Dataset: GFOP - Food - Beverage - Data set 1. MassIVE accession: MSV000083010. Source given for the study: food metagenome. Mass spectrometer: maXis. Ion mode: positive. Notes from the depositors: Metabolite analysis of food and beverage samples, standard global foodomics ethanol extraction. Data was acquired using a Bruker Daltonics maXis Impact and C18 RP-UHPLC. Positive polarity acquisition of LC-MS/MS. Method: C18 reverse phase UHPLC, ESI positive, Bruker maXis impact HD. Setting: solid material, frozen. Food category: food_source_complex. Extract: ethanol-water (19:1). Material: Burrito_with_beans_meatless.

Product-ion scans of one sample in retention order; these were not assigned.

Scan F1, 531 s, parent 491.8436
strong (>30%): 309.282
medium (5-30%): 310.291 135.120 89.062 133.087
weak (<5%): 95.087 97.104 393.207 184.073 111.116 349.187

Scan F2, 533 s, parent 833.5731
strong (>30%): 833.572
medium (5-30%): 309.283 310.287
weak (<5%): 311.289 830.622 133.087 830.543

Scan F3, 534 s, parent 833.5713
strong (>30%): 833.572
medium (5-30%): 309.283 310.286
weak (<5%): 311.290 830.545 133.088 829.540 830.624

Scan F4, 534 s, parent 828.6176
strong (>30%): 309.283
medium (5-30%): 310.287 133.087 828.616
weak (<5%): 177.114 89.061 811.588 353.310 311.289

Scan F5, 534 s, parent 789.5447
strong (>30%): 789.545
medium (5-30%): 184.076 309.283 310.287
weak (<5%): 311.289 133.088 786.518

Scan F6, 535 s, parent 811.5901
strong (>30%): 184.076 309.284
medium (5-30%): 310.285 133.088 808.524
weak (<5%): 809.664 750.593 311.289 185.077 177.113 335.299

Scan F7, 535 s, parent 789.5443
strong (>30%): 789.545
medium (5-30%): 184.076 309.283 310.287
weak (<5%): 786.516 311.290 185.078 785.514 786.599 133.088

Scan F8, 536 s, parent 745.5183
strong (>30%): 745.518
weak (<5%): 310.286 309.283 311.290

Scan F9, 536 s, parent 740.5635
strong (>30%): 309.283
medium (5-30%): 310.287 133.087
weak (<5%): 740.563 89.062 177.113 311.291 723.534 353.310

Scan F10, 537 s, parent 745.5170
strong (>30%): 745.518
weak (<5%): 310.286 309.281 742.488 311.291 184.077 603.544 743.494 741.488

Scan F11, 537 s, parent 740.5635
strong (>30%): 309.283
medium (5-30%): 310.285
weak (<5%): 133.087 740.560 311.286 723.539 177.116 353.307 603.541

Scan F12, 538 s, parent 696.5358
strong (>30%): 309.283
medium (5-30%): 310.287 133.088
weak (<5%): 696.536 311.289

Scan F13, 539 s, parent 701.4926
strong (>30%): 701.492
medium (5-30%): 698.461
weak (<5%): 310.287 309.285 699.466 697.462 311.293 603.544 184.074 698.363

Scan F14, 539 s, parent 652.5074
strong (>30%): 309.283
medium (5-30%): 310.286
weak (<5%): 311.291 133.086

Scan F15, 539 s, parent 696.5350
strong (>30%): 309.283
medium (5-30%): 310.283 693.429 694.418 133.085 311.292

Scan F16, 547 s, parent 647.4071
strong (>30%): 647.406
medium (5-30%): 311.299 312.310 309.282
weak (<5%): 523.284 644.896 645.400

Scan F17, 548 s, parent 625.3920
strong (>30%): 622.037
medium (5-30%): 623.040 540.012 625.393
weak (<5%): 477.996 558.025 393.976 475.999 455.993 541.017

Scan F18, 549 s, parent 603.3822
strong (>30%): 603.380
medium (5-30%): 311.298 312.299
weak (<5%): 109.102 309.278 435.225 95.089

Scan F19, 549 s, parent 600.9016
strong (>30%): 311.299
medium (5-30%): 312.302 309.285
weak (<5%): 133.085 479.273

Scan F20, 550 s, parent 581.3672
strong (>30%): 581.365
medium (5-30%): 311.299
weak (<5%): 312.300 309.284 89.061 133.086 391.195 558.021 435.217 578.354 313.304 579.360

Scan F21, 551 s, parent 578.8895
strong (>30%): 311.300
medium (5-30%): 312.300 309.285 111.041 310.294 133.088

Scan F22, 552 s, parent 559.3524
strong (>30%): 559.352
medium (5-30%): 311.299 312.302
weak (<5%): 309.281 133.089 89.064

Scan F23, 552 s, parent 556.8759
strong (>30%): 311.298
medium (5-30%): 312.303 309.283

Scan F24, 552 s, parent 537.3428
strong (>30%): 537.341 311.299
medium (5-30%): 312.302

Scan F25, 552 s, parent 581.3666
strong (>30%): 311.298 309.284
medium (5-30%): 581.368 312.304 558.020 265.259 133.089

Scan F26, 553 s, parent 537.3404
strong (>30%): 537.339 311.299
medium (5-30%): 312.307 309.279
weak (<5%): 83.087

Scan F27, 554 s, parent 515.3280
strong (>30%): 515.328 311.296
medium (5-30%): 312.301

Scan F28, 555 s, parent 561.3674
strong (>30%): 561.368
medium (5-30%): 311.300 309.281 559.854 312.298
weak (<5%): 559.348

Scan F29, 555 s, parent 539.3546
strong (>30%): 539.357 311.298
medium (5-30%): 312.302
weak (<5%): 309.277 537.834 537.339

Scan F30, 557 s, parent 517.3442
strong (>30%): 517.341 311.301
medium (5-30%): 312.302 184.075

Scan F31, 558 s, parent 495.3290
strong (>30%): 495.327 311.298
medium (5-30%): 184.076 312.305

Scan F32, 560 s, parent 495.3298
strong (>30%): 494.574 495.576
weak (<5%): 495.332

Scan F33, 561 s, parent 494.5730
strong (>30%): 494.574
weak (<5%): 423.281

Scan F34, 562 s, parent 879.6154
strong (>30%): 879.613
medium (5-30%): 305.983 311.298 309.280
weak (<5%): 312.297 810.664

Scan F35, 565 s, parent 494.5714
strong (>30%): 494.572
medium (5-30%): 492.560

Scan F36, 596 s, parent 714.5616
strong (>30%): 262.256
medium (5-30%): 263.258 516.480 534.495 535.494 280.268 517.482 696.547 250.253 245.229 233.231 518.500 272.262 504.480
weak (<5%): 505.481 281.269 697.544 575.512

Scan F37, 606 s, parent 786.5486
strong (>30%): 184.075
medium (5-30%): 786.546
weak (<5%): 185.077 784.592

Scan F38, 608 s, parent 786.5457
strong (>30%): 184.075
medium (5-30%): 786.546 185.077
weak (<5%): 784.595

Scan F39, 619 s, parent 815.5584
strong (>30%): 184.075 815.567
medium (5-30%): 185.076
weak (<5%): 813.702

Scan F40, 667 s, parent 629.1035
strong (>30%): 629.102
medium (5-30%): 563.382 447.295 467.810

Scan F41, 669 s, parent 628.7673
strong (>30%): 628.765
medium (5-30%): 563.385 389.255 447.299
weak (<5%): 505.334

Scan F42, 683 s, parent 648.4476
strong (>30%): 648.448
medium (5-30%): 313.206
weak (<5%): 505.341 186.127 264.275 438.281 447.300 380.736

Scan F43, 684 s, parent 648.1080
strong (>30%): 648.113
medium (5-30%): 409.270 264.273 117.093 467.308 563.372
weak (<5%): 282.281 389.255 525.859

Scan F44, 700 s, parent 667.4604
strong (>30%): 667.458
medium (5-30%): 467.305 438.797 389.256 380.251

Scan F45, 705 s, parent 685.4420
strong (>30%): 685.441
weak (<5%): 683.454

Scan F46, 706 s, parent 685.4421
strong (>30%): 685.441
weak (<5%): 496.267

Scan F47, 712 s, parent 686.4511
strong (>30%): 686.451
medium (5-30%): 670.793 683.451 671.124

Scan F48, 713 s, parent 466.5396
strong (>30%): 466.539
weak (<5%): 242.286

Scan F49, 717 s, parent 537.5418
strong (>30%): 282.282
medium (5-30%): 283.285 299.308 281.299
weak (<5%): 300.309 537.542 254.249 284.289

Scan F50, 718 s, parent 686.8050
strong (>30%): 686.808
medium (5-30%): 438.292 621.421 409.770 409.277

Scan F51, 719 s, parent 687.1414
strong (>30%): 687.140 685.444
medium (5-30%): 496.334 679.457 380.251 505.349

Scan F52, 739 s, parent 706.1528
strong (>30%): 706.149
medium (5-30%): 703.547 704.543 703.488 323.250 117.094
